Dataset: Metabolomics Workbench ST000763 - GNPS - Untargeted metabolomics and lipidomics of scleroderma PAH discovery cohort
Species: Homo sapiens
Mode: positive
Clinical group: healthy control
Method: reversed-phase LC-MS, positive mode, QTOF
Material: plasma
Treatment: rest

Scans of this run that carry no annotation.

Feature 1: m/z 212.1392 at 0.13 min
"195.1103","9999"
"128.0397","6075"
"89.0577","3802"
"170.0864","3794"
"127.0811","3531"
"84.0790","2666"
"133.0814","2323"
"127.0538","2017"
"58.0622","1876"
"168.1415","1160"

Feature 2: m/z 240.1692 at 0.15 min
"127.0872","9999"
"85.0415","4058"
"240.1700","3097"
"180.9776","1606"
"198.0892","1133"
"198.1198","1057"
"223.1196","881"
"84.0830","652"
"222.1568","600"
"181.0933","578"

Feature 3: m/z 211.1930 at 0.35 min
"98.9807","9999"
"88.1094","3767"
"80.9713","1391"
"88.0732","1106"
"155.0402","917"
"127.0564","643"
"169.0939","622"
"165.0798","331"

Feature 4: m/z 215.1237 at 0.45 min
"215.1243","9999"
"113.9526","1837"
"154.9748","1665"
"198.1289","597"
"173.1310","558"
"131.9673","487"
"113.0973","301"
"102.1314","286"
"81.0680","254"
"69.9622","236"

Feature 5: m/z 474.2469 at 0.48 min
"474.2530","9999"
"88.0771","2226"
"88.1135","1604"
"387.1797","664"
"105.0712","177"
"59.0634","158"
"415.2097","107"
"267.1210","83"
"70.0684","81"

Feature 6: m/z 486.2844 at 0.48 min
"486.2840","9999"
"100.1137","5854"
"387.1803","1604"
"83.0877","610"
"105.0714","486"
"267.1231","230"
"121.0651","194"
"55.0579","182"

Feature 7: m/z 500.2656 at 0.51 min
"500.2643","9999"
"387.1780","8817"
"483.3573","3239"
"105.0700","3042"
"267.1179","2724"
"429.3163","1908"
"313.2410","1412"
"465.3507","1412"
"121.0665","1407"
"401.3481","1025"

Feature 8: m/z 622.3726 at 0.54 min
"622.3729","9999"
"219.1738","6713"
"387.1735","1064"
"437.1912","457"
"437.2034","296"
"203.1401","264"
"208.1331","261"
"409.1650","250"
"404.2110","231"

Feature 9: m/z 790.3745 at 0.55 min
"387.1790","9999"
"404.2051","5380"
"790.3737","1775"
"267.1226","639"
"105.0712","534"

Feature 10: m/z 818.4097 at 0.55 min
"415.2115","9999"
"432.2381","4765"
"387.1801","2707"
"818.4080","2558"
"404.2068","1433"
"119.0862","1111"
"281.1385","528"
"135.0807","303"

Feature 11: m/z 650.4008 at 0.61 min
"650.4025","9999"
"219.1755","6801"
"415.2125","2137"
"437.1973","532"
"119.0870","516"
"236.1397","475"
"432.2448","335"

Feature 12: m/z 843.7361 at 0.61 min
"437.1862","9999"
"428.2811","8797"
"432.2243","6628"
"429.3084","6606"
"415.2093","3609"
"135.0829","2471"
"457.1653","2273"
"429.2704","2202"
"416.2049","1084"
"393.2924","1054"

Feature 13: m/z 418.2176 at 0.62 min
"418.2204","9999"
"120.0907","5375"
"119.0871","5234"
"121.0939","1786"
"400.2083","698"
"136.0816","435"
"383.2421","401"
"297.1243","397"
"122.0951","335"
"135.0836","310"

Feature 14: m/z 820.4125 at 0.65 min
"416.2155","9999"
"417.2138","7524"
"415.2099","6572"
"433.2422","4523"
"434.2432","2995"
"388.1916","2619"
"432.2385","2512"
"387.1871","1677"
"389.1976","1634"
"119.0862","1404"

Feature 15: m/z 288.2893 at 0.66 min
"288.2911","9999"
"253.2177","4809"
"271.2265","1777"
"203.0609","1243"
"235.2034","633"
"225.2189","493"
"137.0481","405"
"217.1971","398"
"109.1023","370"
"135.0437","366"

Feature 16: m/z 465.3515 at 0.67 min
"448.1718","9999"
"448.2024","7413"
"392.1068","6264"
"391.1082","3359"
"465.3557","2618"
"447.3484","2568"
"411.3234","1354"
"354.1926","1142"
"429.3285","1006"
"382.2266","949"

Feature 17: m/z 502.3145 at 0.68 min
"415.2108","9999"
"88.0773","9451"
"88.1135","8176"
"119.0863","5164"
"135.0804","1188"
"281.1378","981"
"500.6895","401"
"70.0677","356"

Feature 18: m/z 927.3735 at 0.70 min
"513.1782","9999"
"927.3790","5356"
"867.3576","3908"
"453.1555","1393"

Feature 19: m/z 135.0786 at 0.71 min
"91.0556","9999"
"107.0868","8046"
"135.0811","6679"
"65.0421","2964"
"105.0714","1810"
"79.0572","693"
"77.0406","596"
"103.0580","452"

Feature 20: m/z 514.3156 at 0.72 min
"514.3135","9999"
"100.1132","6259"
"415.2107","6132"
"119.0862","3720"
"135.0807","883"
"83.0873","781"
"281.1379","752"
"512.6770","292"
"55.0578","254"
"295.1170","190"

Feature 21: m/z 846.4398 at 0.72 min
"415.2097","9999"
"432.2361","3100"
"846.4371","1226"
"119.0862","1087"
"281.1382","961"
"135.0811","411"

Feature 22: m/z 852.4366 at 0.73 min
"437.1910","9999"
"438.1956","9799"

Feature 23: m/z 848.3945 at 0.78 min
"416.2149","9999"
"415.2111","6523"
"417.2174","6367"
"433.2404","2391"
"119.0861","1609"
"432.2377","1556"
"434.2444","1546"
"281.1391","679"
"120.0894","625"
"282.1430","481"

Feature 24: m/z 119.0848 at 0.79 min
"119.0876","9999"
"91.0557","3881"
"77.0404","1604"
"117.0719","1083"
"104.0635","976"
"103.0569","878"
"65.0417","803"
"115.0559","749"
"79.0553","629"
"78.0520","493"

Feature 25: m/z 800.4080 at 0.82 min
"415.2110","9999"
"369.1822","6181"
"386.2090","3232"
"432.2393","2539"
"800.4094","2268"
"313.1176","1238"
"119.0862","951"
"281.1404","603"
"397.1991","328"

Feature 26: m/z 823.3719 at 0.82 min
"437.1920","9999"
"823.3737","5854"
"409.1685","3249"
"408.1844","704"
"438.1967","701"
"439.1992","584"
"407.1816","428"

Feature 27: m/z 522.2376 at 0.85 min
"449.1496","9999"
"393.0856","4516"
"522.2417","2051"
"505.2142","1263"
"337.0229","1167"
"437.1938","879"
"260.9954","644"

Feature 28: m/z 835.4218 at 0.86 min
"421.2176","9999"
"835.4152","5302"
"437.1926","3088"

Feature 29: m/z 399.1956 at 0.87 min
"343.1318","9999"
"399.1942","6943"
"338.9716","2367"
"119.0865","1830"
"287.0672","1721"
"227.0480","1138"
"299.1556","1088"
"175.0179","999"
"256.9633","958"
"283.1112","741"

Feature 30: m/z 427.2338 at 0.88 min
"427.2329","9999"
"59.0652","1693"
"119.0862","1522"
"100.1136","803"
"284.1822","356"
"410.3214","321"
"344.9849","255"
"133.0715","207"
"101.1243","159"
"133.0604","122"

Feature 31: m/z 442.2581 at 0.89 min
"442.2575","9999"
"100.1138","2842"
"397.2001","1573"
"119.0867","1306"
"263.1295","489"
"83.0887","220"
"135.0794","193"
"133.0648","153"
"207.1021","123"
"217.1248","118"

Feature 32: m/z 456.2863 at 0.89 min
"88.1137","9999"
"59.0638","7006"
"421.3277","6828"
"88.0769","5475"
"156.1398","4587"
"403.3189","4521"
"439.3436","4148"
"397.1983","3513"
"375.3274","2999"
"119.0869","2096"

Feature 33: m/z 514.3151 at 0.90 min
"514.3148","9999"
"100.1140","4885"
"415.2116","4047"
"119.0867","1970"
"135.0808","520"
"83.0875","446"
"281.1380","432"
"55.0580","164"

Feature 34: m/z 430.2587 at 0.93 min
"430.2546","9999"
"133.0655","9516"
"251.1280","9291"
"413.1969","3730"
"88.1143","3137"
"279.1217","1688"
"385.1985","1460"
"88.0773","1329"
"119.0869","737"
"133.1047","469"

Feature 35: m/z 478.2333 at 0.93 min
"461.2209","9999"
"478.2365","9339"
"433.1745","4533"
"437.1935","3925"
"434.2623","3345"
"119.0860","2110"
"405.1653","1039"
"353.1839","997"
"449.2865","710"
"390.1986","662"

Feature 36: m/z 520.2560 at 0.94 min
"503.2297","9999"
"520.2520","3156"
"438.2004","1208"
"447.1670","822"
"217.0953","755"
"88.0763","475"
"88.1151","445"
"438.1832","370"
"479.1263","361"
"502.2795","356"

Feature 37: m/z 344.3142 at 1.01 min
"327.0777","9999"
"327.0082","2080"
"98.9845","1507"
"174.9916","1017"
"250.9993","995"
"157.1028","894"
"344.3111","823"
"309.2220","752"
"164.0781","718"
"153.0720","695"

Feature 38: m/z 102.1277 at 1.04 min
"102.1297","9999"
"60.0476","9457"
"60.0838","1537"
"58.0686","980"
"74.0984","620"
"72.0821","323"

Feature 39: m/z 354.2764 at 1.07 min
"88.1133","9999"
"354.2743","3908"
"88.0766","1028"
"267.1721","920"
"98.9847","615"
"211.1091","304"

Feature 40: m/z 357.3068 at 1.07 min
"340.1742","9999"
"284.1142","8798"
"357.3074","5698"
"59.0630","5571"
"228.0483","3960"
"283.1059","2983"
"227.0422","2863"
"88.1139","2771"
"322.2483","2546"
"89.1167","1172"

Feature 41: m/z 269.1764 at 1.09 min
"100.9890","9999"
"98.9853","8886"
"269.1773","4902"
"213.1133","2534"
"157.0501","2191"
"156.0503","1123"
"212.1119","1044"
"80.9761","745"
"155.0417","627"
"82.9793","434"

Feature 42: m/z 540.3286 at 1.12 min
"540.3292","9999"
"274.2732","2287"
"100.1128","1147"
"441.2214","1048"
"119.0847","416"
"481.2277","367"
"487.3800","246"
"441.3585","188"
"274.1712","148"
"273.1775","148"

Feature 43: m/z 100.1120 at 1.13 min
"55.0575","9999"
"83.0871","7504"
"100.1143","6342"
"53.0423","485"

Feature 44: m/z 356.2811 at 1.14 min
"356.2784","9999"
"339.1691","7983"
"88.1137","6484"
"283.1063","6464"
"227.0478","3711"
"89.1164","3352"
"88.0752","3220"
"189.1259","1683"
"321.2502","1498"
"90.1170","1438"

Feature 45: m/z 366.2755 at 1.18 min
"366.2756","9999"
"100.1136","9735"
"267.1725","3098"
"98.9856","2546"
"88.1137","2519"
"211.1096","1213"
"83.0869","1199"
"88.0770","998"
"155.0466","972"
"279.0911","348"

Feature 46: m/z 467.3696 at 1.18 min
"467.3637","9999"
"431.3453","7935"
"319.2345","5131"
"449.3527","4817"
"421.3849","4082"
"413.3367","4042"
"407.1573","2675"
"403.3394","2664"
"432.3256","2297"
"368.2184","2119"

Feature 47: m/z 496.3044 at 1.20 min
"496.3045","9999"
"100.1133","5400"
"397.2019","2578"
"263.1297","796"
"119.0850","437"
"83.0877","371"

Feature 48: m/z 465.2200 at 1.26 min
"465.2224","9999"
"405.1667","3894"
"448.1667","1588"
"392.1148","942"
"161.0368","464"
"335.0313","335"
"331.1648","266"
"293.2500","251"
"401.3452","147"
"280.1482","122"

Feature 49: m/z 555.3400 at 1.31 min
"414.2716","9999"
"538.4020","2821"
"100.1132","2656"
"456.2480","2596"
"119.0839","1705"
"494.1582","1544"
"520.3936","1320"
"520.4040","1056"
"101.1200","931"
"495.1642","773"

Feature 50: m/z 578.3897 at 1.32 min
"520.3380","9999"
"578.3892","1272"
"184.0732","1151"
"502.3283","567"
"451.1631","388"
"561.2698","343"

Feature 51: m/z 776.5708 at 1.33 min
"776.5687","9999"
"617.1772","3889"
"591.3544","1233"
"616.1772","991"
"716.2821","355"
"133.0844","252"
"177.1116","218"
"759.5402","163"
"547.3337","129"

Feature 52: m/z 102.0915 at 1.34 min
"60.0479","9999"
"102.0935","7213"
"60.0838","1470"
"58.0690","1012"
"74.0986","699"

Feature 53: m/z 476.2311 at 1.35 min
"431.1699","9999"
"476.2309","4470"
"435.1157","4145"
"419.0863","1348"
"419.1024","322"

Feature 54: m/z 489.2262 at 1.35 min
"489.2218","9999"
"59.0628","2890"
"416.2131","358"
"472.2770","191"
"105.0710","188"
"119.0838","168"
"429.2305","136"

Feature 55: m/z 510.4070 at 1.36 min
"493.3857","9999"
"475.3745","9784"
"469.1556","8066"
"433.3645","6586"
"510.4038","4223"
"100.1139","3386"
"439.3534","3203"
"457.3507","2654"
"475.3988","1666"
"457.3755","1633"

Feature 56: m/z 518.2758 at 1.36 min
"459.2483","9999"
"313.2728","4498"
"88.1132","4429"
"88.0767","4199"
"146.9805","2390"
"431.1754","1306"
"501.2669","638"
"100.1096","602"
"431.1919","395"
"427.2066","393"

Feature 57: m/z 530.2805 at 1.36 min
"530.2792","9999"
"100.1125","3335"
"389.2664","1727"
"431.1736","865"
"83.0878","194"
"269.2275","166"
"119.0851","148"
"157.0476","107"
"203.1788","105"

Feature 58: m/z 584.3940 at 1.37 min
"584.3885","9999"
"485.2908","1107"
"100.1141","1012"
"524.2527","767"
"480.1159","629"
"564.3052","568"
"463.1991","515"
"119.0874","496"
"567.4411","456"
"566.3792","456"

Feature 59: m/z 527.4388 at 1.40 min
"527.4379","9999"
"59.0634","1903"
"386.2755","1104"
"219.1737","609"
"509.2915","503"
"467.1568","438"
"468.2801","401"
"100.1105","382"
"471.1197","377"
"113.0953","326"

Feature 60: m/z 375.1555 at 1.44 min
"375.1548","9999"
"173.0586","6122"
"142.0777","4411"
"157.1005","4265"
"225.0901","3447"
"256.9681","1865"
"141.0729","1382"
"129.0714","1322"
"317.1710","956"
"129.0914","305"

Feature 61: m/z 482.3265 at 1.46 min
"482.3269","9999"
"100.1132","2910"
"429.3326","2536"
"383.2216","2348"
"331.1462","1825"
"249.1482","1466"
"465.3469","1064"
"447.3386","1043"
"235.1432","1021"
"119.0868","843"

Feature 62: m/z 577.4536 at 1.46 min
"517.3539","9999"
"577.4582","3874"
"559.3573","2191"
"517.2270","1583"
"337.2736","965"
"478.2995","876"
"478.1881","843"
"59.0632","731"
"456.1844","610"
"349.1699","571"

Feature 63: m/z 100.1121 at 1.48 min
"55.0584","9999"
"83.0881","7250"
"100.1147","6274"
"53.0420","399"

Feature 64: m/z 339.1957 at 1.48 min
"189.1275","9999"
"133.0643","5444"
"158.9976","1116"
"240.1571","471"
"98.9739","369"
"339.1978","302"

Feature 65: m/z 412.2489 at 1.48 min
"412.2473","9999"
"100.1139","9696"
"359.2893","704"
"83.0930","609"
"325.2796","536"
"310.1896","523"
"295.1874","510"
"265.0377","483"
"233.1206","453"
"74.1031","447"

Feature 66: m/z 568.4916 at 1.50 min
"568.4920","9999"
"509.2616","6388"
"100.1120","4057"
"469.3898","1401"
"508.3386","721"
"433.3680","510"
"385.2724","373"
"104.1056","362"
"363.2856","337"
"83.0863","285"

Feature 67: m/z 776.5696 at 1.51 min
"776.5707","9999"
"617.1785","6323"
"616.1742","1576"
"591.3546","1081"
"716.2837","588"
"133.0856","238"
"558.1633","194"

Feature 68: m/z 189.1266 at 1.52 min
"189.1297","9999"
"133.0680","6054"
"105.0687","2793"
"174.1229","1481"
"103.0556","854"
"79.0562","499"

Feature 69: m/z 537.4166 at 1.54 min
"537.4107","9999"
"502.3979","3222"
"520.2234","1256"
"520.3975","1070"
"100.1103","1020"
"520.3104","698"
"478.2282","691"
"484.3756","673"
"184.0694","609"
"519.3224","558"

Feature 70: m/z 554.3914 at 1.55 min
"496.3374","9999"
"184.0729","1538"
"554.3876","1388"
"478.3268","719"
"104.1073","345"

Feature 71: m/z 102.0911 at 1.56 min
"60.0475","9999"
"102.0929","8132"
"60.0837","1434"
"58.0692","864"
"74.0983","620"

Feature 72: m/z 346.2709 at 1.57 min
"329.0049","9999"
"346.2719","9706"
"98.9844","3552"
"252.9980","3547"
"251.0003","3361"
"174.9902","2651"
"176.9883","2184"
"329.0807","1753"
"100.1107","716"
"132.0648","329"

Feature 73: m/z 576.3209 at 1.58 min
"576.3204","9999"
"435.1699","9149"
"477.2162","7856"
"229.0033","3645"
"518.3220","2062"
"459.2534","1166"
"183.0414","1114"
"100.1135","797"
"559.2947","788"
"379.1032","621"

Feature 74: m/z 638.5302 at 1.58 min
"638.5306","9999"
"100.1132","1424"
"534.2861","1391"
"184.0734","903"
"496.3414","410"
"539.4297","287"
"578.3753","265"
"518.3210","233"
"621.4492","191"
"459.2426","164"

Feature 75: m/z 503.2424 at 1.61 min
"503.2383","9999"
"59.0634","1755"
"444.2766","1478"
"119.0861","1142"
"251.1009","859"
"105.0716","730"
"338.9729","587"
"297.0540","568"
"443.2659","470"
"161.0212","405"

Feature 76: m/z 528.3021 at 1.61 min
"387.2880","9999"
"484.1727","2787"
"510.3045","2528"
"493.3906","1766"
"469.2614","1340"
"511.2997","1132"
"313.2476","782"
"429.1947","732"
"424.1263","606"
"184.0728","600"

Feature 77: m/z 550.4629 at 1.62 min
"550.4665","9999"
"533.2872","5864"
"119.0861","2114"
"237.1623","1168"
"100.1136","986"
"309.1360","741"
"279.1240","621"
"507.2518","569"
"413.1962","465"
"133.0658","406"

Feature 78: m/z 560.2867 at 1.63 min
"560.2940","9999"
"100.1130","2171"
"461.1795","516"
"501.2467","323"
"83.0879","323"
"477.0163","315"
"500.1082","276"
"500.2581","230"
"437.2099","215"
"500.1770","184"

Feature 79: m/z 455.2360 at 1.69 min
"119.0862","9999"
"314.2729","4986"
"395.1123","1789"
"314.2989","1595"
"294.1674","1543"
"394.2417","1340"
"397.1995","897"
"313.2672","797"
"59.0625","519"

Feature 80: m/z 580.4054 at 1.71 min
"522.3528","9999"
"184.0727","1483"
"539.1306","787"
"497.0872","589"
"504.3437","495"

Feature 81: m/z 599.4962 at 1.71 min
"599.4944","9999"
"59.0640","1417"
"581.3414","494"
"500.2995","453"
"582.2327","440"
"582.2571","324"
"100.1125","236"
"526.1835","186"
"563.3605","144"
"539.3643","141"

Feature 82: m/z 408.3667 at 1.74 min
"408.3656","9999"
"149.0235","1898"
"195.1227","1283"
"363.3119","1277"
"324.1964","965"
"167.0354","823"
"391.2786","729"
"355.3173","505"
"309.1913","471"
"88.1141","377"

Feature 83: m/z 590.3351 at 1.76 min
"435.1696","9999"
"590.3362","7387"
"491.2327","4631"
"229.0020","2605"
"379.1062","1036"
"183.0407","915"
"100.1135","574"
"165.0325","304"

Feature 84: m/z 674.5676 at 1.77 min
"674.5712","9999"
"616.1730","5305"
"575.4011","5216"
"614.1780","4753"
"100.1132","2829"
"184.0746","2031"
"615.3319","923"
"557.1532","856"
"574.4097","709"
"557.1679","563"

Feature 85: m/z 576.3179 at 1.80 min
"576.3174","9999"
"477.2157","7992"
"435.1678","7084"
"229.0031","2820"
"100.1132","1093"
"379.1084","1035"
"183.0423","856"
"520.3411","404"
"559.3066","393"
"513.2872","326"

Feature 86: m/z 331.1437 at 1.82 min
"235.1483","9999"
"220.1233","6933"
"331.1464","2900"
"205.0983","1118"
"313.1288","1084"
"254.9933","1030"
"98.9851","960"
"223.1468","539"
"237.1645","539"
"252.9929","453"

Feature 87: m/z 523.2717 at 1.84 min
"523.2695","9999"
"184.0721","8593"
"505.3463","4065"
"185.0763","2894"
"59.0629","2017"
"104.1064","1829"
"359.1809","1767"
"340.2876","875"
"105.1124","874"
"419.1962","685"

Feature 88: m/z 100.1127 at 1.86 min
"55.0581","9999"
"83.0880","7729"
"100.1146","6484"
"53.0417","356"

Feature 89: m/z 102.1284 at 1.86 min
"60.0478","9999"
"102.1282","9525"
"60.0835","1199"
"58.0679","776"
"74.0997","593"

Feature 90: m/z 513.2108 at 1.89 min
"457.1496","9999"
"513.2167","4277"
"185.0748","376"
"495.3488","307"
"250.9849","301"

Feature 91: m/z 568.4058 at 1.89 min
"510.3534","9999"
"568.4059","1398"
"184.0735","1261"
"492.3405","752"

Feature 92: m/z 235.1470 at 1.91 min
"220.1227","9999"
"179.1055","7417"
"205.0995","6453"
"57.0734","2756"
"100.1128","1502"
"218.1022","1478"
"193.0935","348"

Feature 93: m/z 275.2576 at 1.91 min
"154.9784","9999"
"256.9673","5239"
"113.9508","4311"
"174.0086","2588"
"174.1326","1726"
"154.9376","1627"
"107.0695","1352"
"100.1137","981"
"98.9763","976"
"185.0823","445"

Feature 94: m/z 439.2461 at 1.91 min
"319.1942","9999"
"439.2502","4011"
"379.2159","1228"
"135.0809","492"
"207.0998","471"
"263.1237","437"
"421.2939","301"

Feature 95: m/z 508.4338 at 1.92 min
"508.4346","9999"
"100.1137","3479"
"367.2774","769"
"249.1821","436"
"367.2974","365"
"83.0856","325"
"435.1745","288"
"491.2796","216"
"491.3019","162"
"55.0578","155"

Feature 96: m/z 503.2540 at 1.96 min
"503.2512","9999"
"447.1923","5580"
"313.1211","3632"
"227.0518","771"
"369.1823","668"
"257.0609","657"
"171.1143","591"
"391.1368","550"
"83.0526","451"
"435.1721","435"

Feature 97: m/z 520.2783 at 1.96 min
"503.2563","9999"
"447.1934","4021"
"313.1203","2556"
"369.1832","503"
"227.0493","348"

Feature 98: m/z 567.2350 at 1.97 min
"567.2388","9999"
"59.0638","1712"
"447.2650","1271"
"526.2262","804"
"507.3257","789"
"466.1891","324"
"447.2866","318"
"510.3439","226"
"507.2907","226"
"213.0631","146"

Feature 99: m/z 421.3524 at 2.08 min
"239.1463","9999"
"257.0078","4082"
"133.0838","3205"
"361.2295","2199"
"298.0097","1599"
"143.1506","1108"
"89.0626","1092"
"403.3216","930"
"300.9872","803"
"151.0950","569"

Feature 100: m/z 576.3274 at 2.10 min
"576.3264","9999"
"531.2743","8012"
"119.0866","3488"
"397.2013","1504"
"263.1287","1490"
"88.1139","1366"
"133.0658","830"
"411.1815","684"
"433.1543","624"
"307.1183","457"
